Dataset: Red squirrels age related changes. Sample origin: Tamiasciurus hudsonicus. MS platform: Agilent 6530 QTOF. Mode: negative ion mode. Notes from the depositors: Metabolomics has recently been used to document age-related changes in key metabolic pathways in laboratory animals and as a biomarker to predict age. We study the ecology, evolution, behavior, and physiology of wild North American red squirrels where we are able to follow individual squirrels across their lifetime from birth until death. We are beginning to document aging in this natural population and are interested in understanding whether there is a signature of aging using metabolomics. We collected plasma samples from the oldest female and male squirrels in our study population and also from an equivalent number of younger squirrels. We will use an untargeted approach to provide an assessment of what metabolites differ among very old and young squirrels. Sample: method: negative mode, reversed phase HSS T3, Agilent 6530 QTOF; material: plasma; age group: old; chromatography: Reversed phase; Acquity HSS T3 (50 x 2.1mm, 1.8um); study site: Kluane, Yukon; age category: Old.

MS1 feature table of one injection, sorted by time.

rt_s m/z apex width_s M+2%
1386 911.583 2.2e3 12 -
1386 922.570 1.8e3 8 -
1386 499.377 1.7e3 10 -
1386 960.540 1.5e3 15 -
1386 593.474 1.3e3 4 -
1386 449.317 1.2e3 14 -
1386 986.551 2.6e3 8 -
1386 784.490 2.0e3 6 -
1386 711.502 1.6e3 7 -
1387 820.527 3.4e3 4 -
1387 173.959 3.1e3 8 -
1387 895.601 3.1e3 7 -
1388 926.546 6.4e3 5 -
1388 357.280 6.4e3 3 -
1388 800.539 3.2e3 18 -
1388 770.500 2.8e3 8 -
1388 607.389 2.7e3 3 -
1388 468.217 1.8e3 7 -
1388 423.228 1.5e3 9 -
1388 804.535 1.4e3 4 -
1388 481.347 1.3e3 6 -
1388 530.243 1.2e3 2 -
1388 462.369 1.2e3 3 -
1388 812.510 7.0e3 11 -
1388 863.572 5.4e3 5 -
1388 776.537 2.7e3 5 -
1388 597.359 2.4e3 3 -
1388 146.925 1.9e3 10 -
1388 806.542 1.6e3 11 -
1388 725.499 1.5e3 5 -
1389 814.523 6.5e3 17 -
1389 838.526 3.9e3 11 -
1389 994.525 1.6e3 8 -
1389 159.949 1.6e3 5 -
1389 931.556 1.3e3 10 -
1389 968.541 4.3e3 9 -
1389 994.534 1.8e3 5 -
1389 595.318 1.4e3 4 -
1390 754.494 1.4e3 8 -
1390 847.557 2.0e3 19 -
1391 815.527 3.1e3 17 -
1391 231.931 1.9e3 14 -
1391 428.188 1.6e3 4 -
1391 115.956 1.5e3 8 -
1391 454.210 1.2e3 3 -
1391 494.361 1.2e3 3 -
1391 129.936 3.6e3 8 -
1391 333.279 3.5e3 4 -
1391 163.898 2.8e3 8 -
1391 119.908 2.5e3 7 -
1391 942.559 1.7e3 7 -
1391 802.544 1.6e3 10 -
1391 136.889 1.6e3 4 -
1391 506.240 1.5e3 3 -
1392 173.925 4.4e3 9 -
1392 173.957 3.6e3 5 -
1392 134.891 2.5e3 15 -
1392 134.865 2.3e3 39 -
1392 362.945 2.2e3 9 -
1392 865.557 1.6e3 6 -
1392 733.489 1.5e3 14 -
1392 348.942 1.3e3 5 -
1392 846.548 3.6e3 10 -
1392 905.592 2.7e3 5 -
1392 952.554 2.2e3 8 -
1392 203.971 2.0e3 5 -
1392 906.571 1.6e3 3 -
1393 868.555 5.6e3 6 -
1393 946.564 4.1e3 3 -
1393 587.201 2.7e3 6 -
1393 458.223 2.2e3 6 -
1393 454.222 1.4e3 8 -
1393 601.207 2.4e3 6 -
1393 471.200 2.2e3 7 -
1393 839.511 1.8e3 4 -
1393 788.521 1.2e3 5 -
1394 796.514 5.3e3 10 -
1394 709.482 4.6e3 7 -
1394 341.224 3.6e3 5 -
1394 790.527 3.5e3 4 -
1394 692.486 2.1e3 6 -
1394 680.493 2.1e3 4 -
1394 828.518 1.8e3 6 -
1394 404.163 1.6e3 4 -
1394 423.225 1.4e3 6 -
1394 725.487 1.3e3 12 -
1394 386.193 1.2e3 5 -
1394 932.752 6.3e3 3 34
1394 457.225 6.0e3 5 -
1394 567.535 5.4e3 2 -
1394 708.465 5.1e3 4 -
1394 402.165 4.4e3 4 -
1394 319.241 3.5e3 3 -
1394 419.239 3.1e3 4 -
1394 746.499 3.1e3 3 27
1394 947.748 2.9e3 3 31
1394 657.505 2.6e3 3 -
1394 463.330 2.2e3 4 -
1394 946.730 2.0e3 3 -
1394 729.625 2.0e3 4 -
